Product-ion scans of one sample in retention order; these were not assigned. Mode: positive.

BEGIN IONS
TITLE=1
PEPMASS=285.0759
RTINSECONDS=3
105.0240 69
133.0510 160
143.0583 149
154.0530 153
259.0704 76
260.8059 35
285.0766 999
END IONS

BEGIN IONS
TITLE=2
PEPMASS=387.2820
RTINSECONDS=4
81.0652 90
97.0603 221
98.0617 80
105.0602 39
106.0630 74
107.0757 140
107.9855 42
109.0157 46
109.0594 80
111.0427 32
121.0534 58
123.1414 28
177.1189 55
182.2037 65
269.8958 69
271.2224 81
279.7966 19
280.9930 48
290.2095 58
290.8868 62
342.0019 28
369.2624 14
385.1442 42
385.3057 34
387.2865 999
END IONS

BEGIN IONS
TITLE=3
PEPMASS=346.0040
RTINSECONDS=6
91.0493 125
96.0662 131
97.0694 218
98.0740 125
99.0838 245
111.0829 134
111.9792 38
112.0928 530
113.0974 125
114.9666 90
132.9863 73
136.0494 137
208.8492 52
256.8376 38
258.0235 297
259.0563 79
294.0084 26
300.0701 111
302.0181 999
303.0216 224
303.9392 122
304.0297 58
328.8349 131
332.7104 102
346.0090 259
END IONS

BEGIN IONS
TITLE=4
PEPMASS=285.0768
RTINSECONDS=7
91.0271 957
116.0472 936
117.0858 686
118.0617 416
118.1420 270
125.0082 770
127.0108 708
154.0414 832
193.0901 999
END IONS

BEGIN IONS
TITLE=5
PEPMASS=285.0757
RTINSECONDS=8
117.0481 732
118.0617 977
120.0697 999
125.0104 977
257.0775 977
END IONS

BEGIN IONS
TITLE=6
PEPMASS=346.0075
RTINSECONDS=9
97.0677 137
99.0839 144
99.9445 137
100.9501 101
101.9570 173
111.0057 47
112.0983 429
113.0996 274
114.9326 123
116.9345 115
143.0032 177
145.9869 144
149.9713 198
258.0206 260
259.0200 112
287.0147 130
300.3069 54
301.8004 50
302.0146 999
302.8515 43
303.0186 101
303.6706 36
313.2799 47
319.9348 87
346.0081 220
END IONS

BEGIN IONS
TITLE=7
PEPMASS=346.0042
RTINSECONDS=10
48.0114 56
97.0730 302
98.9799 110
99.0772 166
111.0966 125
111.9597 93
112.1059 566
113.1298 120
116.9695 80
126.0091 128
130.9661 110
142.9920 93
151.0000 104
154.0780 110
257.1080 29
258.0257 61
259.0264 91
283.8894 104
300.0113 187
301.7413 24
301.8402 37
302.0207 999
302.9626 24
304.0029 112
312.0304 35
327.3120 102
END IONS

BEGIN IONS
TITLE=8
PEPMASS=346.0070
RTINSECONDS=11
97.0747 133
99.0870 383
111.0845 133
112.0984 999
113.1054 300
127.9765 162
145.9764 46
157.0902 187
186.0390 146
258.0341 142
284.0024 200
296.3272 154
302.0218 891
302.7822 87
303.0159 171
304.9026 37
309.0233 162
346.0052 142
END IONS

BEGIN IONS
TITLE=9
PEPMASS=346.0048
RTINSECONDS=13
87.0876 25
99.0834 135
99.9847 62
100.0611 45
101.9768 149
111.9999 37
112.0997 228
112.9868 107
113.1028 110
114.9371 144
131.0705 53
131.9717 104
132.9408 93
134.0096 138
176.9739 135
257.2320 87
258.0152 82
259.0356 135
300.0233 160
301.0283 115
302.0047 999
END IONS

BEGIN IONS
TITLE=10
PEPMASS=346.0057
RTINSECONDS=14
97.0665 204
112.0936 584
113.1165 158
113.9792 81
129.9885 158
131.9702 254
134.9930 115
135.0374 119
145.9881 142
157.0849 96
214.0351 131
240.0126 161
256.8000 54
258.0272 196
259.0340 154
271.2218 146
302.0177 999
303.2562 23
304.0392 192
307.1905 31
END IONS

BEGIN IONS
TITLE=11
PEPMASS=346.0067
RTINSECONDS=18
72.9253 35
82.9353 79
100.9484 113
111.1107 126
112.1007 999
115.9666 61
116.9795 153
134.0092 170
186.0421 70
229.9943 126
235.2332 35
258.0207 148
260.1213 70
283.9919 161
301.0329 109
301.7835 87
302.0094 741
302.3446 48
302.6810 22
303.0251 345
305.7035 35
306.7037 96
307.0519 83
314.1632 96
325.3037 113
END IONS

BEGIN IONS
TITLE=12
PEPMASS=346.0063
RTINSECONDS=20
95.0537 93
97.0710 205
99.0813 176
100.0866 176
111.0911 395
112.0949 729
115.9827 140
116.9883 108
133.9886 108
137.9499 61
145.9764 119
173.9740 126
244.0226 93
254.9018 115
258.0149 277
259.0140 144
260.0231 151
264.8808 126
300.0119 133
302.0207 999
303.0440 176
304.1829 54
END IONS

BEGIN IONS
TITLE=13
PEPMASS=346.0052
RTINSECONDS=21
97.0678 278
98.0768 120
99.0887 428
105.0603 155
111.0884 335
112.0980 999
128.9472 114
132.9874 84
168.9973 129
204.0240 108
258.0081 69
258.1195 111
300.0415 75
302.0207 811
303.0221 161
304.0194 99
304.7596 36
311.8058 54
END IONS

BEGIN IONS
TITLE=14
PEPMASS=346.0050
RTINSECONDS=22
97.0680 197
99.0887 218
100.0896 86
100.9499 94
105.0611 121
112.0967 438
115.0071 96
115.9234 68
128.0387 43
130.9622 114
134.9594 121
142.9825 104
258.0246 450
259.0338 51
300.0110 104
302.0222 999
302.1984 58
303.1274 23
303.8473 58
307.9649 23
END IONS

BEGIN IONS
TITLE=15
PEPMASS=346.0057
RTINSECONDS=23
86.0984 190
97.0731 175
99.0776 210
99.9482 166
102.9636 156
111.0886 292
112.1036 268
115.8723 88
131.9769 180
247.1254 44
258.0313 404
281.2360 146
300.0560 185
301.8136 73
302.0204 999
302.2598 39
303.0329 122
304.0118 244
304.3616 102
314.1979 83
327.2416 156
343.8338 73
END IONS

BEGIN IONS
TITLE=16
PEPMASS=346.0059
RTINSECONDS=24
89.9327 71
99.0889 95
111.0858 152
112.0988 356
112.9872 85
113.1152 126
113.9584 93
115.9659 50
121.0609 88
131.9807 59
133.9873 104
134.9912 100
143.0271 97
169.9010 40
232.0216 97
258.0482 59
259.0388 93
300.0301 78
302.0159 999
303.0064 216
304.3026 31
311.2450 57
326.3026 66
328.8304 64
END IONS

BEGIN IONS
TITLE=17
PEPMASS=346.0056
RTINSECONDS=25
95.0527 150
97.0691 329
97.9599 153
98.0748 277
99.0841 187
100.9464 299
111.0866 202
112.1053 318
130.9925 127
149.9797 90
257.2243 135
258.0233 438
259.0207 225
302.0212 999
302.9017 90
303.0518 22
304.0351 109
308.6983 30
END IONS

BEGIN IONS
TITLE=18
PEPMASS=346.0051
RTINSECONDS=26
85.1017 32
97.0709 759
98.0860 393
98.9701 402
109.0727 208
112.0923 462
113.1165 199
114.9287 111
115.9786 199
116.9881 143
119.9708 125
132.9752 190
161.9868 130
199.1156 190
230.0050 125
258.0286 301
285.1033 157
300.0271 296
301.7288 245
302.0122 999
303.0194 199
328.8333 166
331.8972 194
346.0064 268
END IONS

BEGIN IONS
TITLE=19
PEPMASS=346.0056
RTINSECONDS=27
97.0661 303
98.0737 216
99.0834 246
111.0958 182
112.1023 571
113.0683 186
131.9220 52
132.9718 177
133.9915 186
134.9764 160
214.1320 69
258.0195 688
258.2608 121
302.0185 999
303.0252 125
303.8926 39
305.8167 43
326.9095 99
327.2864 203
328.0894 61
END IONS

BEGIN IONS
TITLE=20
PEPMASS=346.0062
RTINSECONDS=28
97.0680 209
97.9561 138
99.0882 287
99.9378 98
101.9704 179
112.0989 705
113.0947 152
115.9797 108
156.0297 64
157.0184 34
258.0305 391
275.1278 78
276.2746 37
289.0602 54
301.8234 44
302.0200 999
303.0027 118
323.8302 118
END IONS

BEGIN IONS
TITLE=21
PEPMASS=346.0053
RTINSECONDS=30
85.0741 131
97.0732 308
98.0783 120
99.8597 60
100.0858 218
111.1075 188
112.1006 511
114.9760 146
115.9204 38
131.9678 49
140.9878 169
156.1118 143
172.0322 101
258.0329 402
276.0353 161
301.7937 64
302.0123 999
303.0045 192
304.1003 150
320.8547 135
322.7324 64
346.0023 274
END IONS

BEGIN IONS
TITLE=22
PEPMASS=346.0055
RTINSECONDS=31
99.0839 115
111.1061 80
112.0993 461
113.0996 83
116.9788 148
117.9454 109
128.9555 109
129.9898 86
171.0359 47
257.8803 38
258.0284 213
259.0182 62
261.0148 154
290.2298 56
302.0208 999
303.0091 127
303.3677 41
304.0145 89
306.2124 68
306.8900 121
332.3940 24
332.8837 56
END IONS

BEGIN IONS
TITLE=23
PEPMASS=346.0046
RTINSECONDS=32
97.0682 395
109.0601 155
111.1006 135
112.0034 30
112.0958 591
113.0406 135
116.9801 243
117.9938 149
144.9586 67
157.0047 253
160.9730 105
258.0125 354
260.2555 57
267.1541 149
273.0989 108
295.1795 115
300.0192 64
300.9894 125
302.0109 999
302.3591 40
302.8625 37
302.9984 67
304.0198 118
304.9320 40
309.3241 30
322.8905 162
325.3773 57
325.7096 34
346.0028 149
END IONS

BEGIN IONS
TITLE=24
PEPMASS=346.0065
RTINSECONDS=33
96.9578 520
97.0799 321
99.0814 251
100.0940 257
100.9515 210
104.0686 205
107.0482 234
111.0873 479
112.1004 882
113.1010 251
131.9804 310
134.9872 88
135.9713 175
136.0610 286
143.9749 210
150.9466 251
186.0371 187
212.0394 234
242.2221 105
258.0217 321
258.7871 64
261.0094 199
261.8596 47
279.2594 105
296.8304 169
299.9956 146
300.7180 123
301.8622 82
302.0187 999
302.3527 93
303.0228 362
304.0156 152
326.8083 187
344.0057 222
346.0037 350
END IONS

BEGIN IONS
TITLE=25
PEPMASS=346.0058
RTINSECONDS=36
65.0890 50
82.9392 150
97.0721 206
97.9594 206
111.0884 393
112.0969 712
113.1224 69
113.9804 200
114.9334 269
136.0591 212
191.0753 106
242.9892 212
257.9169 37
258.0442 256
258.3265 94
259.0385 187
294.9742 175
300.3728 44
301.1820 100
302.0170 999
302.2451 69
303.0135 531
303.1570 31
304.0175 206
308.2609 50
328.3012 50
END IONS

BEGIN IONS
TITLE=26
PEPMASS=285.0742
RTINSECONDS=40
91.0478 630
95.0189 348
105.0426 695
112.9170 521
115.0057 608
117.0448 912
125.0164 912
269.7697 434
271.8751 999
END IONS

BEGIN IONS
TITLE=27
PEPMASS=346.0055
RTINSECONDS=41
65.0005 93
97.0692 220
98.0743 285
101.9648 124
109.0777 142
110.9486 43
111.0959 223
112.0994 662
113.0892 148
130.9721 90
142.9765 111
171.0527 158
227.7872 53
258.2541 40
259.0977 53
267.8750 84
301.0223 145
302.0194 999
303.0393 99
311.2215 28
315.8708 99
318.2678 31
341.1705 170
346.0033 167
END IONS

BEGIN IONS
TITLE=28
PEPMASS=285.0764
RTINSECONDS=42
97.0578 190
102.0254 128
104.0408 93
117.0606 280
118.0571 100
257.1277 118
269.1656 121
285.0772 999
END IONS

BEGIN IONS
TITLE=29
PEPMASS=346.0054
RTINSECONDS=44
84.9549 111
95.0564 186
97.0728 375
99.0891 165
111.0922 149
112.1023 199
114.9969 111
129.9914 115
211.8938 51
258.0190 280
258.2004 61
300.1314 71
301.2393 111
301.9116 108
302.0208 999
302.2141 57
303.0364 189
340.8115 91
END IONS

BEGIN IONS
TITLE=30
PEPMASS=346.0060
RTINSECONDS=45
95.0528 140
111.0934 114
112.0924 999
115.9585 123
116.9789 372
131.9705 136
136.0070 193
150.9706 101
160.0001 140
172.0193 202
255.9286 31
259.0205 171
302.0278 535
302.2861 114
327.2504 39
END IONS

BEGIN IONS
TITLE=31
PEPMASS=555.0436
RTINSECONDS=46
96.9960 163
112.0221 531
125.0020 442
138.0038 189
140.0382 95
151.0432 195
264.0408 221
278.0250 200
302.0149 231
304.3163 284
306.0395 195
308.0819 105
322.2257 79
324.0616 999
333.8856 237
346.0097 305
353.0950 305
355.0778 210
360.7117 95
361.3618 79
371.8998 126
380.0891 252
381.8804 95
387.2856 142
396.0426 79
397.0237 137
417.8920 179
425.9438 337
432.9888 152
435.9681 137
441.8622 126
441.9980 210
466.8892 168
471.9469 126
487.1225 84
500.7632 68
END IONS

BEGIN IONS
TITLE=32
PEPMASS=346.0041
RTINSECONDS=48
99.8950 49
100.0968 37
111.0822 147
112.1047 356
113.0892 217
113.9725 172
116.9719 102
128.9539 127
136.0491 156
143.0026 131
164.9673 180
257.8607 20
258.0162 254
258.8445 98
259.0197 201
274.7176 143
295.9179 188
301.8673 33
302.0149 999
302.3147 98
302.8581 20
303.8349 82
305.0302 131
315.8820 74
323.8053 143
END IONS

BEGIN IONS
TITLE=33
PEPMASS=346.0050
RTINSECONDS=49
97.0661 131
98.0707 194
99.0863 339
111.1105 243
112.0979 260
113.0970 128
113.9591 138
114.0808 49
114.9572 112
116.0288 46
116.9884 105
125.9507 141
143.0832 125
229.9549 26
230.1155 33
259.0274 39
261.0098 158
300.0254 148
301.8660 85
302.0125 999
303.0121 371
END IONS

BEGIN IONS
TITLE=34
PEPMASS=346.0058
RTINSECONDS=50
95.0671 133
97.0574 125
98.0808 112
99.0347 92
99.0886 84
112.1059 225
114.9567 149
121.0999 97
131.9505 123
143.1238 118
159.0093 24
171.9137 37
258.0278 160
259.0393 144
261.0291 99
262.0145 52
302.0166 999
303.0179 238
304.0356 68
304.9337 42
307.0985 52
326.8525 65
346.0015 136
END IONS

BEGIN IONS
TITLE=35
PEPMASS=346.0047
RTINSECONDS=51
95.0560 230
97.0694 453
98.0726 447
98.9796 292
111.0854 465
112.0985 838
113.0980 484
115.9729 298
132.9769 267
134.9739 174
172.0244 298
258.0304 478
262.8682 161
277.2175 211
300.0267 360
302.0288 999
302.6906 136
303.0122 155
304.0161 329
END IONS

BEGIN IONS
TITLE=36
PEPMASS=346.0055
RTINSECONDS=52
97.0717 181
112.0969 539
113.0981 169
142.9850 181
145.9913 232
148.9699 139
176.9433 25
250.7907 80
258.0262 84
262.2830 67
284.3002 181
285.0093 139
300.7256 34
302.0184 999
302.1933 152
302.8909 34
303.0281 89
303.7296 97
305.2944 55
305.3769 72
306.3100 34
344.0245 143
END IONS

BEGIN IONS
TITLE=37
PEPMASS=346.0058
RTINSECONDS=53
97.9999 73
98.0803 123
100.9604 219
105.9244 178
111.0783 46
112.0980 584
113.0799 59
114.9329 141
127.9737 201
130.9820 201
154.9774 100
161.9441 46
256.7689 32
258.0496 301
260.1049 110
290.9627 224
300.7854 50
300.9449 192
302.0129 999
303.0397 110
306.8998 205
324.9181 173
337.0165 146
END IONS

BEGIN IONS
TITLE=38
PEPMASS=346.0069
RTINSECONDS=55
95.0569 146
97.0688 146
104.1216 44
111.0823 320
112.0045 56
112.0986 582
113.0992 212
114.9511 121
129.1442 112
133.9990 140
174.7974 28
215.8941 25
258.0361 146
300.8139 75
302.0148 999
302.2569 31
304.8092 75
324.7813 50
330.1287 112
335.8687 174
END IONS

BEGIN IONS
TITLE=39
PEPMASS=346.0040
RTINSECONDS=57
97.0679 101
98.0136 88
99.9789 277
100.9609 162
101.9580 250
103.0119 250
111.0913 128
112.0971 999
113.0160 34
131.9711 216
144.9965 338
148.9982 209
150.9883 283
171.0103 122
254.7632 101
257.7581 40
258.0257 567
300.0288 142
301.8839 54
302.0133 790
302.3454 88
303.0170 736
304.9913 108
337.8723 216
END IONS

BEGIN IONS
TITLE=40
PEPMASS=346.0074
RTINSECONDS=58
97.0669 764
97.9513 251
98.0856 164
99.9365 279
100.0866 186
111.0869 246
112.0961 999
113.0928 87
114.9711 142
116.9799 136
117.9540 279
129.0676 251
230.0480 82
258.0414 382
259.9941 120
267.9347 98
268.2644 93
302.0167 502
303.0206 388
311.7005 33
317.8314 213
END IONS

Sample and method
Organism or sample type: Homo sapiens
MS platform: micrOTOF-Q II
Study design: Metabolomics and lipidomics of cells infected with SARS-CoV-2 to find biomarkers of the inflammatory condition.
Method: HPLC-MS, micrOTOF-Q II
Title: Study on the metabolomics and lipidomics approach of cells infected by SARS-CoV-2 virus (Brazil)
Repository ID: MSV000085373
